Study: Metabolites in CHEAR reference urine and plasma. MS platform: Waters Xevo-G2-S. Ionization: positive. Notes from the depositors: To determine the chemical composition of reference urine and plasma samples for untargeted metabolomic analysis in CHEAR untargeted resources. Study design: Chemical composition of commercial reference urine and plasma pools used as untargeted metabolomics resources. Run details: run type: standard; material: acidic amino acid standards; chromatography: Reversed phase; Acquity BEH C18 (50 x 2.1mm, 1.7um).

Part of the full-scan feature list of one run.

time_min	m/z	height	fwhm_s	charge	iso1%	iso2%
4.69	1133.563	6.5e2	8	-	-	-
4.69	575.261	5.1e2	21	-	-	-
4.69	225.911	4.9e2	8	-	-	-
4.69	182.966	4.4e2	20	-	-	-
4.69	184.961	4.0e2	30	-	-	-
4.69	293.861	3.7e2	10	-	-	-
4.69	110.012	3.1e2	9	-	-	-
4.69	154.988	3.1e2	24	-	-	-
4.69	168.015	2.8e2	8	-	-	-
4.69	143.959	2.7e2	10	-	-	-
4.69	98.513	2.6e2	8	-	-	-
4.71	236.067	6.0e2	7	-	-	-
4.71	111.013	5.8e2	25	-	-	-
4.71	111.523	3.0e2	9	-	-	-
4.73	501.104	9.3e2	8	-	-	-
4.73	1112.611	8.8e2	12	-	-	-
4.73	251.063	6.5e2	15	-	-	-
4.73	312.003	6.5e2	12	-	-	-
4.73	112.022	5.2e2	10	-	-	-
4.75	128.063	1.5e3	4	-	-	-
4.75	156.084	1.2e3	4	-	-	-
4.75	154.064	1.2e3	14	-	-	-
4.75	144.989	6.6e2	9	-	-	-
4.75	171.103	6.4e2	7	-	-	-
4.75	143.986	5.4e2	13	-	-	-
4.76	139.966	3.6e2	6	-	-	-
4.76	84.960	2.9e2	14	-	-	-
4.78	218.212	1.6e3	5	-	-	-
4.78	1133.512	8.4e2	10	-	-	-
4.78	372.056	3.6e2	9	-	-	-
4.78	205.966	3.4e2	6	-	-	-
4.80	1113.572	1.3e3	7	-	-	-
4.80	501.122	8.8e2	13	-	-	-
4.80	303.877	7.4e2	7	-	-	-
4.80	275.056	6.0e2	17	-	-	-
4.80	184.037	5.4e2	4	-	-	-
4.80	148.977	4.8e2	7	-	-	-
4.80	102.021	3.7e2	7	-	-	-
4.80	137.964	3.5e2	12	-	-	-
4.82	138.987	6.9e2	6	-	-	-
4.82	557.161	5.6e2	10	-	-	-
4.82	1114.553	5.3e2	13	-	-	-
4.82	171.148	4.8e2	19	-	-	-
4.82	1111.426	4.2e2	16	-	-	-
4.82	199.180	3.9e2	14	-	-	-
4.82	306.885	3.7e2	7	-	-	-
4.82	144.979	3.4e2	6	-	-	-
4.84	578.284	1.3e3	7	-	-	-
4.84	303.889	7.6e2	12	-	-	-
4.84	266.936	6.8e2	8	-	-	-
4.84	186.980	4.9e2	9	-	-	-
4.84	176.968	4.6e2	8	-	-	-
4.84	141.990	4.2e2	6	-	-	-
4.84	171.144	3.1e2	8	-	-	-
4.85	255.012	1.0e3	8	-	-	-
4.85	236.934	8.5e2	13	-	-	-
4.85	559.295	6.1e2	14	-	-	-
4.85	266.941	6.0e2	17	-	-	-
4.85	138.994	4.7e2	6	-	-	-
4.85	225.917	4.4e2	24	-	-	-
4.85	222.116	2.8e2	6	-	-	-
4.85	558.222	2.3e2	8	-	-	-
4.87	144.993	8.2e2	18	-	-	-
4.87	288.921	7.2e2	8	-	-	-
4.87	146.062	5.7e2	32	-	-	-
4.87	195.123	3.3e2	12	-	-	-
4.89	273.035	8.4e2	15	-	-	-
4.89	168.081	8.0e2	4	-	-	-
4.89	258.886	6.1e2	15	-	-	-
4.89	111.009	3.9e2	10	-	-	-
4.89	205.970	3.0e2	10	-	-	-
4.89	182.961	2.9e2	11	-	-	-
4.90	259.023	5.4e2	7	-	-	-
4.90	97.990	5.2e2	8	-	-	-
4.90	288.927	5.2e2	15	-	-	-
4.90	205.962	4.3e2	7	-	-	-
4.90	297.627	4.0e2	5	-	-	-
4.90	297.033	3.3e2	9	-	-	-
4.92	156.969	5.6e2	40	-	-	-
4.92	332.028	5.4e2	15	-	-	-
4.92	81.521	4.4e2	23	-	-	-
4.92	172.976	4.2e2	9	-	-	-
4.94	128.063	1.5e3	5	-	-	-
4.94	158.192	1.4e3	6	-	-	-
4.94	157.083	1.3e3	8	-	-	-
4.94	156.080	1.3e3	6	-	-	-
4.94	122.546	1.0e3	12	-	-	-
4.94	138.990	9.0e2	12	-	-	-
4.94	159.969	8.8e2	20	-	-	-
4.94	255.018	7.8e2	8	-	-	-
4.94	155.074	5.2e2	9	-	-	-
4.94	1133.493	4.5e2	16	-	-	-
4.94	278.103	4.3e2	11	-	-	-
4.94	98.512	4.1e2	26	-	-	-
4.94	104.107	3.5e2	21	-	-	-
4.94	145.065	3.1e2	5	-	-	-
4.94	282.918	2.7e2	5	-	-	-
4.96	96.962	5.6e2	28	-	-	-
4.96	236.077	5.5e2	10	-	-	-
4.96	176.978	3.4e2	24	-	-	-
4.98	271.031	1.4e3	8	-	-	-
4.98	274.023	7.0e2	10	-	-	-
4.98	556.155	6.9e2	9	-	-	-
4.98	186.984	5.3e2	9	-	-	-
4.98	288.913	4.9e2	6	-	-	-
4.98	322.896	2.9e2	12	-	-	-
4.98	556.064	2.8e2	8	-	-	-
4.98	287.881	2.6e2	9	-	-	-
4.99	176.953	5.8e2	31	-	-	-
4.99	306.894	4.3e2	4	-	-	-
4.99	280.087	4.1e2	16	-	-	-
5.01	172.956	1.2e3	28	-	-	-
5.01	1112.609	1.2e3	10	1	49	-
5.01	280.102	6.7e2	10	-	-	-
5.01	594.231	5.0e2	10	-	-	-
5.01	90.529	5.0e2	20	-	-	-
5.01	287.889	3.1e2	6	-	-	-
5.01	286.869	3.0e2	8	-	-	-
5.01	184.038	2.9e2	8	-	-	-
5.01	337.103	2.7e2	15	-	-	-
5.03	157.088	1.5e3	10	-	-	-
5.03	115.056	6.4e2	19	-	-	-
5.03	102.534	4.2e2	9	-	-	-
5.03	578.212	3.4e2	10	-	-	-
5.03	259.030	2.9e2	10	-	-	-
5.04	168.081	7.3e2	8	-	-	-
5.04	429.059	6.9e2	9	-	-	-
5.04	182.959	5.8e2	7	-	-	-
5.04	131.531	5.4e2	16	-	-	-
5.04	275.050	5.3e2	31	-	-	-
5.04	171.102	5.2e2	5	-	-	-
5.04	113.965	5.0e2	31	-	-	-
5.04	273.027	4.3e2	8	-	-	-
5.04	266.950	2.8e2	5	-	-	-
5.04	111.535	2.7e2	12	-	-	-
5.06	296.027	1.3e3	14	-	-	-
5.06	177.968	5.3e2	8	-	-	-
5.06	158.940	4.6e2	17	-	-	-
5.06	217.102	3.9e2	9	-	-	-
5.08	137.968	7.5e2	25	-	-	-
5.08	255.012	7.5e2	6	-	-	-
5.08	125.967	6.9e2	7	-	-	-
5.08	142.989	4.3e2	17	-	-	-
5.08	141.945	4.1e2	13	-	-	-
5.08	195.525	3.4e2	7	-	-	-
5.10	556.177	9.9e2	11	-	-	-
5.10	303.880	8.2e2	18	-	-	-
5.10	140.991	5.6e2	9	-	-	-
5.10	1134.508	5.1e2	14	-	-	-
5.10	269.983	3.8e2	12	-	-	-
5.10	261.126	2.9e2	8	-	-	-
5.10	174.946	2.7e2	11	-	-	-
5.12	578.238	1.4e3	7	-	-	-
5.12	178.124	1.4e3	27	-	-	-
5.12	266.937	9.6e2	25	-	-	-
5.12	254.064	9.4e2	14	-	-	-
5.12	186.981	6.9e2	17	-	-	-
5.12	205.961	5.6e2	11	-	-	-
5.12	171.146	4.2e2	10	-	-	-
5.12	293.854	3.9e2	10	-	-	-
5.12	143.981	3.8e2	27	-	-	-
5.13	144.984	7.8e2	6	-	-	-
5.13	280.098	7.1e2	12	-	-	-
5.13	411.117	5.1e2	13	-	-	-
5.13	236.928	5.0e2	8	-	-	-
5.13	186.018	4.4e2	8	-	-	-
5.13	271.999	2.7e2	7	-	-	-
5.15	172.119	1.0e3	13	-	-	-
5.15	350.995	1.0e3	5	-	-	-
5.15	158.002	6.6e2	35	-	-	-
5.15	148.977	3.7e2	29	-	-	-
5.17	286.883	9.6e2	14	-	-	-
5.17	311.996	4.1e2	12	-	-	-
5.17	148.982	3.5e2	14	-	-	-
5.18	411.099	6.3e2	15	-	-	-
5.18	144.992	5.6e2	8	-	-	-
5.18	154.071	4.5e2	8	-	-	-
5.18	390.041	4.2e2	8	-	-	-
5.18	271.020	4.0e2	9	-	-	-
5.18	259.026	3.6e2	9	-	-	-
5.20	255.944	7.6e2	22	-	-	-
5.20	288.925	7.4e2	16	-	-	-
5.20	278.891	6.1e2	13	-	-	-
5.20	372.075	6.0e2	24	-	-	-
5.20	114.972	5.7e2	21	-	-	-
5.20	102.538	5.3e2	17	-	-	-
5.20	184.962	5.3e2	7	-	-	-
5.20	600.229	4.2e2	13	-	-	-
5.20	173.118	3.3e2	10	-	-	-
5.20	181.987	3.3e2	10	-	-	-
5.22	312.009	8.5e2	8	-	-	-
5.22	159.972	7.8e2	14	-	-	-
5.22	282.912	5.9e2	5	-	-	-
5.22	1134.548	4.0e2	8	-	-	-
5.22	286.907	3.9e2	5	-	-	-
5.22	111.538	3.5e2	7	-	-	-
5.24	236.939	1.5e3	30	-	-	-
5.24	172.959	1.2e3	19	-	-	-
5.24	1112.474	7.7e2	3	-	-	-
5.24	186.988	6.1e2	16	-	-	-
5.24	429.060	5.3e2	9	-	-	-
5.24	220.934	5.1e2	13	-	-	-
5.24	390.036	4.0e2	7	-	-	-
5.24	156.961	3.0e2	5	-	-	-
5.26	168.019	4.4e2	9	-	-	-
5.26	1114.578	3.6e2	17	-	-	-
5.26	237.021	3.0e2	7	-	-	-
5.26	111.042	2.6e2	10	-	-	-
5.27	405.083	7.9e2	5	-	-	-
5.27	579.245	7.8e2	13	-	-	-
5.27	170.075	2.9e2	10	-	-	-
5.29	138.997	4.4e2	13	-	-	-
5.29	224.126	3.2e2	24	-	-	-
5.29	280.087	2.8e2	8	-	-	-
5.29	122.535	2.4e2	13	-	-	-
5.31	557.227	1.4e3	15	-	-	-
5.31	296.026	1.2e3	16	-	-	-
5.31	297.615	7.4e2	23	-	-	-
5.31	176.954	6.8e2	19	-	-	-
5.32	290.034	1.0e3	8	-	-	-
5.32	274.027	7.2e2	8	-	-	-
5.32	306.886	5.9e2	14	-	-	-
5.32	156.967	5.7e2	12	-	-	-
5.32	393.212	5.6e2	17	-	-	-
5.32	272.008	5.6e2	17	-	-	-
5.32	182.960	4.8e2	7	-	-	-
5.32	146.057	3.8e2	22	-	-	-
5.32	186.540	3.4e2	5	-	-	-
5.34	171.103	1.1e3	8	-	-	-
5.34	255.016	9.2e2	15	-	-	-
5.34	559.286	5.7e2	23	-	-	-
5.34	575.243	5.4e2	22	-	-	-
5.34	114.975	4.4e2	6	-	-	-
5.34	125.963	4.0e2	21	-	-	-
5.34	158.940	4.0e2	7	-	-	-
5.34	372.055	3.8e2	8	-	-	-
5.34	1134.570	3.2e2	9	-	-	-
5.34	600.233	2.7e2	9	-	-	-
5.36	155.070	1.1e3	3	-	-	-
5.36	155.079	7.9e2	10	-	-	-
5.36	102.014	5.7e2	11	-	-	-
5.36	123.050	3.5e2	7	-	-	-
5.38	271.041	1.6e3	9	-	-	-
5.38	322.087	1.3e3	6	-	-	-
5.38	1133.521	1.0e3	21	-	-	-
5.38	556.157	9.6e2	13	-	-	-
5.38	297.625	6.6e2	17	-	-	-
5.38	1149.486	4.5e2	10	-	-	-
5.38	186.020	3.8e2	5	-	-	-
5.38	81.518	3.3e2	24	-	-	-
5.38	580.268	2.8e2	7	-	-	-
5.40	159.965	1.1e3	12	-	-	-
5.40	303.882	8.4e2	12	-	-	-
5.40	135.992	7.6e2	47	-	-	-
5.40	143.963	5.3e2	8	-	-	-
5.40	172.964	4.7e2	6	-	-	-
5.40	271.915	3.7e2	14	-	-	-
5.41	558.305	1.3e3	6	-	-	-
5.41	158.096	1.1e3	6	-	-	-
5.41	254.058	7.5e2	5	-	-	-
5.41	236.075	6.4e2	22	-	-	-
5.41	501.122	6.2e2	11	-	-	-
5.41	111.008	5.0e2	13	-	-	-
5.41	252.020	4.6e2	8	-	-	-
5.43	556.193	1.4e3	23	-	-	-
5.43	1113.585	9.4e2	12	-	-	-
5.43	296.042	9.3e2	19	-	-	-
5.43	372.069	9.0e2	4	-	-	-
5.43	96.962	8.2e2	21	-	-	-
5.43	186.983	8.1e2	18	-	-	-
5.43	158.006	6.5e2	8	-	-	-
5.43	122.535	6.3e2	6	-	-	-
5.43	132.536	4.6e2	13	-	-	-
5.43	142.987	4.5e2	12	-	-	-
5.43	205.964	4.1e2	11	-	-	-
5.45	290.025	1.5e3	8	-	-	-
5.45	1112.593	1.4e3	19	1	36	-
5.45	159.970	9.1e2	6	-	-	-
5.45	273.042	7.8e2	16	-	-	-
5.45	175.030	6.0e2	4	-	-	-
5.45	102.538	5.7e2	12	-	-	-
5.45	254.075	5.3e2	9	-	-	-
5.45	195.539	4.6e2	6	-	-	-
5.45	331.883	4.3e2	6	-	-	-
5.45	575.738	4.1e2	4	-	-	-
5.45	1113.492	3.6e2	10	-	-	-
5.45	140.069	2.6e2	11	-	-	-
5.46	255.012	9.2e2	6	-	-	-
5.46	255.947	7.4e2	11	-	-	-
5.46	258.883	5.1e2	9	-	-	-
5.46	1134.555	4.8e2	8	-	-	-
5.48	174.961	8.4e2	7	-	-	-
5.48	184.958	6.2e2	9	-	-	-
5.48	195.522	5.7e2	11	-	-	-
5.48	183.990	3.2e2	7	-	-	-
5.50	131.534	1.1e3	25	-	-	-
5.50	332.024	1.0e3	19	-	-	-
5.50	143.981	5.4e2	14	-	-	-
5.50	112.010	4.4e2	16	-	-	-
5.52	156.076	7.9e2	4	-	-	-
5.52	81.521	7.0e2	22	-	-	-
5.52	146.977	4.4e2	8	-	-	-
5.54	171.106	1.3e3	4	-	-	-
5.54	254.068	1.2e3	12	-	-	-
5.54	130.968	1.0e3	24	-	-	-
5.54	501.110	7.7e2	11	-	-	-
5.54	288.021	7.2e2	8	-	-	-
5.54	185.989	3.1e2	10	-	-	-
5.54	125.959	2.5e2	14	-	-	-
5.55	236.947	7.9e2	7	-	-	-
5.55	271.046	7.8e2	7	-	-	-
5.55	99.513	7.4e2	38	-	-	-
5.55	111.539	7.3e2	17	-	-	-
5.55	258.900	6.3e2	9	-	-	-
5.55	1111.435	5.7e2	17	-	-	-
5.55	177.970	5.5e2	16	-	-	-
5.55	186.021	4.0e2	18	-	-	-
5.55	171.145	3.4e2	10	-	-	-
5.57	1113.533	9.7e2	6	-	-	-
5.57	236.073	8.9e2	7	-	-	-
5.57	144.994	7.0e2	12	-	-	-
5.57	195.121	3.2e2	14	-	-	-
5.57	388.037	2.3e2	7	-	-	-
5.59	290.029	1.6e3	5	-	-	-
5.59	255.007	5.4e2	7	-	-	-
5.59	282.910	4.7e2	6	-	-	-
5.59	252.025	4.5e2	6	-	-	-
5.59	130.960	4.4e2	12	-	-	-
5.60	1111.461	1.0e3	13	-	-	-
5.60	177.965	6.1e2	17	-	-	-
5.60	557.171	3.5e2	7	-	-	-
5.62	131.540	7.1e2	10	-	-	-
5.62	238.049	6.1e2	6	-	-	-
5.62	211.128	5.3e2	10	-	-	-
5.62	143.976	3.7e2	19	-	-	-
5.62	123.048	3.6e2	6	-	-	-
5.64	156.080	1.3e3	6	-	-	-
5.64	350.142	8.7e2	7	-	-	-
5.64	130.066	5.8e2	8	-	-	-
5.64	166.996	5.6e2	11	-	-	-
5.64	111.525	5.5e2	12	-	-	-
5.64	156.966	4.5e2	5	-	-	-
5.64	1134.568	4.1e2	15	-	-	-
5.66	157.091	1.2e3	9	-	-	-
5.66	1113.584	7.4e2	24	-	-	-
5.66	138.993	6.7e2	6	-	-	-
5.66	184.972	5.8e2	8	-	-	-
5.66	158.090	2.6e2	6	-	-	-
5.68	579.274	8.9e2	7	-	-	-
5.68	146.983	5.2e2	9	-	-	-
5.68	140.965	4.8e2	8	-	-	-
5.68	278.901	4.3e2	15	-	-	-
5.68	388.044	3.9e2	9	-	-	-
5.69	251.064	1.1e3	8	-	-	-
5.69	90.525	1.0e3	13	-	-	-
5.69	372.069	1.0e3	11	-	-	-
5.69	131.530	8.7e2	6	-	-	-
5.69	186.541	7.6e2	17	-	-	-
5.69	176.972	7.5e2	46	-	-	-
5.69	288.914	6.7e2	6	-	-	-
5.69	125.968	6.7e2	13	-	-	-
5.69	96.960	6.2e2	10	-	-	-
5.69	501.123	6.2e2	12	-	-	-
5.69	186.936	5.1e2	12	-	-	-
5.69	194.015	2.8e2	8	-	-	-
5.71	280.108	1.0e3	7	-	-	-
5.71	138.987	8.6e2	20	-	-	-
5.71	113.962	5.2e2	28	-	-	-
5.71	140.069	4.5e2	13	-	-	-
5.71	312.016	4.4e2	7	-	-	-
5.71	144.971	4.3e2	13	-	-	-
5.71	158.937	3.9e2	21	-	-	-
5.71	1135.540	3.3e2	9	-	-	-
5.73	280.095	1.3e3	11	-	-	-
5.73	140.993	9.0e2	14	-	-	-
5.73	1112.612	7.9e2	5	-	-	-
5.73	390.049	7.8e2	48	-	-	-
5.73	182.965	4.9e2	9	-	-	-
5.73	332.034	4.6e2	6	-	-	-
5.73	264.934	4.2e2	11	-	-	-
5.73	108.069	3.3e2	10	-	-	-
5.74	351.131	1.5e3	5	-	-	-
5.74	350.996	9.1e2	9	-	-	-
5.74	286.884	8.4e2	16	-	-	-
5.74	102.536	5.8e2	10	-	-	-
5.74	290.041	4.5e2	8	-	-	-
5.74	146.058	4.2e2	19	-	-	-
5.74	556.131	4.1e2	11	-	-	-
5.74	126.992	3.4e2	9	-	-	-
5.74	183.993	3.2e2	8	-	-	-
5.76	575.248	9.7e2	11	-	-	-
5.76	186.537	7.7e2	15	-	-	-
5.76	557.205	6.2e2	8	-	-	-
5.76	175.030	6.1e2	21	-	-	-
5.76	243.919	4.8e2	15	-	-	-
5.76	155.070	4.6e2	8	-	-	-
5.76	109.522	4.3e2	7	-	-	-
5.76	187.955	4.2e2	17	-	-	-
5.76	600.237	4.1e2	10	-	-	-
5.76	98.511	4.0e2	12	-	-	-
